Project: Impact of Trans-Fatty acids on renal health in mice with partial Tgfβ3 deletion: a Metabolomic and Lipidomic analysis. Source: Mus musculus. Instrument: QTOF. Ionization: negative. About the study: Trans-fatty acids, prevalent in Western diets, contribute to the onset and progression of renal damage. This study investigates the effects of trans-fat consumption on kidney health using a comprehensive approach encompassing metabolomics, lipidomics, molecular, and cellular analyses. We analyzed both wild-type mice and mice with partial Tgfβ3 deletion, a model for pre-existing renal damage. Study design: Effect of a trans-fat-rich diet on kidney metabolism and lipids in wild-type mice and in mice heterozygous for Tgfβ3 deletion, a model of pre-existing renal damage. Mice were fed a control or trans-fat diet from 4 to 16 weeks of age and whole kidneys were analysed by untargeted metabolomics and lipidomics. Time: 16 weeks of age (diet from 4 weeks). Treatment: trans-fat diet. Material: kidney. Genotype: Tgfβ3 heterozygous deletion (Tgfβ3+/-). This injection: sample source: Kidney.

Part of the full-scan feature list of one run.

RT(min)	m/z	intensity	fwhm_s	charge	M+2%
17.65	890.692	1.2e3	14	-	-
17.65	521.992	1.1e3	47	-	-
17.65	97.932	1.1e3	149	-	-
17.65	803.503	1.1e3	7	-	-
17.65	1029.122	8.4e2	43	-	-
17.65	499.969	8.4e2	26	-	-
17.66	837.555	2.8e3	69	-	-
17.66	848.430	2.5e3	9	1	41
17.66	684.614	2.5e3	10	1	-
17.66	858.459	1.6e3	10	-	-
17.66	829.504	1.6e3	8	1	-
17.66	838.400	1.5e3	8	1	88
17.66	744.047	8.5e2	53	-	-
17.68	713.537	1.2e3	8	-	-
17.70	859.625	1.8e3	56	-	-
17.70	74.991	9.6e2	23	-	-
17.70	782.370	8.5e2	8	-	-
17.71	1030.933	2.2e3	764	-	-
17.71	737.592	1.3e3	28	-	-
17.71	991.633	1.2e3	56	1	-
17.73	756.508	1.9e3	20	-	-
17.73	397.227	1.4e3	295	-	-
17.73	748.459	8.6e2	19	-	-
17.75	730.571	1.4e3	33	-	-
17.75	250.145	8.6e2	11	-	-
17.75	780.372	8.4e2	11	-	-
17.76	786.449	2.4e3	21	1	-
17.76	768.532	1.2e3	20	-	-
17.76	719.456	1.2e3	21	-	-
17.76	228.991	9.3e2	6	-	-
17.76	652.589	8.4e2	7	-	-
17.78	1180.792	1.6e3	11	1	-
17.80	796.478	2.7e3	20	1	-
17.80	682.581	1.1e3	34	-	-
17.80	1074.926	1.1e3	243	-	-
17.80	665.535	1.0e3	13	-	-
17.81	767.530	2.3e3	22	-	-
17.81	680.575	2.3e3	24	-	-
17.81	758.591	1.2e3	19	1	-
17.83	707.594	1.9e3	24	1	-
17.83	753.507	1.6e3	18	1	-
17.83	160.989	1.6e3	113	-	-
17.83	788.445	1.4e3	24	-	-
17.83	772.538	1.2e3	29	-	-
17.83	846.558	9.8e2	32	-	-
17.83	173.871	9.1e2	14	-	-
17.85	791.527	2.4e3	17	1	-
17.85	679.508	2.0e3	12	1	42
17.85	743.455	1.8e3	15	1	-
17.85	255.233	9.8e2	8	-	-
17.85	781.953	8.8e2	25	-	-
17.86	689.535	2.3e3	15	-	-
17.86	148.901	1.0e3	27	-	-
17.86	848.509	9.4e2	10	-	-
17.88	266.151	1.6e3	85	-	-
17.88	110.979	1.5e3	83	-	-
17.88	777.510	1.3e3	16	1	-
17.88	68.996	1.0e3	23	-	-
17.88	150.010	9.3e2	101	-	-
17.88	131.951	8.6e2	38	-	-
17.88	218.869	8.5e2	18	-	-
17.90	924.648	1.8e3	52	-	-
17.90	891.632	1.3e3	29	-	-
17.90	957.613	8.6e2	14	-	-
17.91	690.539	1.2e3	13	-	-
17.91	165.939	1.1e3	60	-	-
17.93	381.232	1.1e3	68	-	-
17.93	772.458	1.1e3	16	-	-
17.96	710.630	1.8e3	21	1	-
17.98	1051.151	2.7e3	180	-	-
17.98	90.905	9.8e2	52	-	-
17.98	499.969	9.3e2	11	-	-
18.00	278.987	8.8e2	15	-	-
18.01	1043.120	1.3e3	125	-	-
18.01	956.610	1.1e3	22	-	-
18.01	842.669	1.0e3	10	-	-
18.01	180.917	9.5e2	10	-	-
18.01	160.976	9.1e2	19	-	-
18.03	874.697	2.4e3	13	-	-
18.03	829.096	9.6e2	114	-	-
18.05	755.076	8.6e2	152	-	-
18.08	876.623	2.2e3	16	1	-
18.08	803.575	1.2e3	27	-	-
18.10	1041.123	1.6e3	115	-	-
18.10	1086.726	9.0e2	10	-	-
18.10	175.961	8.6e2	8	-	-
18.11	754.575	2.1e3	25	1	-
18.13	867.630	1.3e3	43	-	-
18.13	1070.701	1.3e3	16	1	-
18.15	176.952	1.3e3	55	-	-
18.15	256.935	1.1e3	6	-	-
18.15	1026.128	1.0e3	125	-	-
18.16	1042.120	1.8e3	117	-	-
18.16	962.141	9.8e2	38	-	-
18.16	252.996	9.3e2	22	-	-
18.18	352.853	1.3e3	12	-	-
18.18	1029.123	8.6e2	39	-	-
18.20	792.610	3.1e3	40	1	-
18.20	772.583	1.0e3	23	-	-
18.20	295.991	9.5e2	54	-	-
18.20	911.647	9.4e2	31	-	-
18.20	904.112	8.8e2	71	-	-
18.21	901.651	1.3e3	33	-	-
18.21	872.681	1.3e3	12	-	-
18.23	146.959	1.2e3	9	-	-
18.23	892.085	8.5e2	33	-	-
18.25	863.684	1.0e3	26	-	-
18.25	846.558	1.0e3	15	-	-
18.26	68.996	1.1e3	40	-	-
18.26	1044.118	9.9e2	104	-	-
18.26	128.933	8.4e2	19	-	-
18.28	776.428	1.4e3	13	1	-
18.28	771.638	1.3e3	30	1	-
18.28	976.584	1.0e3	24	1	-
18.28	766.400	9.9e2	12	-	-
18.28	768.398	9.2e2	8	-	-
18.30	1035.619	1.3e3	26	-	-
18.30	821.630	1.1e3	26	1	-
18.30	873.680	9.3e2	19	-	-
18.31	1027.128	8.8e2	111	-	-
18.33	967.633	2.6e3	35	1	-
18.33	176.951	1.0e3	15	-	-
18.33	1022.182	9.4e2	114	-	-
18.36	255.010	1.1e3	172	-	-
18.36	166.994	9.5e2	28	-	-
18.36	90.998	8.4e2	9	-	-
18.38	816.416	2.0e3	18	1	76
18.38	807.520	1.7e3	14	-	-
18.38	370.003	1.7e3	231	-	-
18.38	681.057	1.2e3	369	-	-
18.38	812.464	9.3e2	10	-	-
18.40	826.444	2.8e3	14	1	39
18.40	781.521	1.3e3	15	-	-
18.40	822.496	9.9e2	9	-	-
18.41	836.473	1.7e3	14	1	-
18.41	534.019	8.5e2	75	-	-
18.43	755.493	2.6e3	11	1	48
18.43	121.029	1.1e3	73	-	-
18.43	750.541	1.1e3	17	1	-
18.43	620.598	1.0e3	8	-	-
18.43	734.591	1.0e3	9	-	-
18.43	698.631	9.8e2	13	-	-
18.43	745.470	9.1e2	11	-	-
18.45	656.575	2.3e3	11	1	50
18.45	128.933	8.6e2	17	-	-
18.46	754.657	1.1e3	20	-	-
18.46	684.599	9.8e2	10	-	-
18.46	608.037	8.4e2	73	-	-
18.48	748.538	1.5e3	10	-	-
18.48	974.619	1.5e3	18	1	-
18.48	839.568	1.2e3	87	-	-
18.50	728.640	8.8e2	19	-	-
18.53	294.992	2.5e3	340	-	-
18.53	165.979	1.0e3	24	-	-
18.53	910.642	8.9e2	15	-	-
18.53	180.916	8.6e2	8	-	-
18.55	158.893	9.1e2	50	-	-
18.56	338.985	3.2e3	292	-	-
18.56	180.900	9.1e2	21	-	-
18.58	607.039	1.1e3	184	-	-
18.58	1028.124	1.0e3	147	-	-
18.61	622.957	9.1e2	10	-	-
18.65	460.000	1.1e3	163	-	-
18.66	789.621	1.2e3	16	-	-
18.66	499.969	8.7e2	15	-	-
18.68	90.905	9.0e2	38	-	-
18.70	459.003	1.4e3	160	-	-
18.70	924.671	1.2e3	12	-	-
18.70	136.863	8.6e2	9	-	-
18.71	713.592	1.1e3	16	-	-
18.71	848.651	9.9e2	46	-	-
18.71	508.875	9.3e2	46	-	-
18.75	804.446	1.1e3	13	-	-
18.75	1062.639	9.3e2	60	-	-
18.75	818.629	8.8e2	56	-	-
18.76	792.416	1.8e3	17	1	68
18.76	812.474	1.2e3	15	1	-
18.78	818.066	9.5e2	168	-	-
18.80	858.618	1.2e3	18	-	-
18.80	244.984	9.6e2	89	-	-
18.80	988.625	8.6e2	60	-	-
18.81	802.444	2.1e3	13	1	-
18.81	327.184	1.3e3	381	-	-
18.83	830.094	8.5e2	29	-	-
18.85	1097.199	9.5e2	170	-	-
18.86	129.868	1.1e3	179	-	-
18.88	993.649	2.7e3	68	1	28
18.88	668.619	1.2e3	11	-	-
18.88	860.634	9.4e2	8	-	-
18.88	129.936	9.1e2	8	-	-
18.90	339.988	1.3e3	189	-	-
18.90	256.935	1.1e3	158	-	-
18.90	958.625	1.1e3	17	-	-
18.90	1052.691	9.8e2	21	1	-
18.90	166.994	8.9e2	19	-	-
18.91	746.044	9.5e2	82	-	-
18.93	606.039	2.1e3	194	-	-
18.93	188.948	8.4e2	21	-	-
18.95	892.085	8.8e2	66	-	-
18.96	254.936	2.5e3	246	-	-
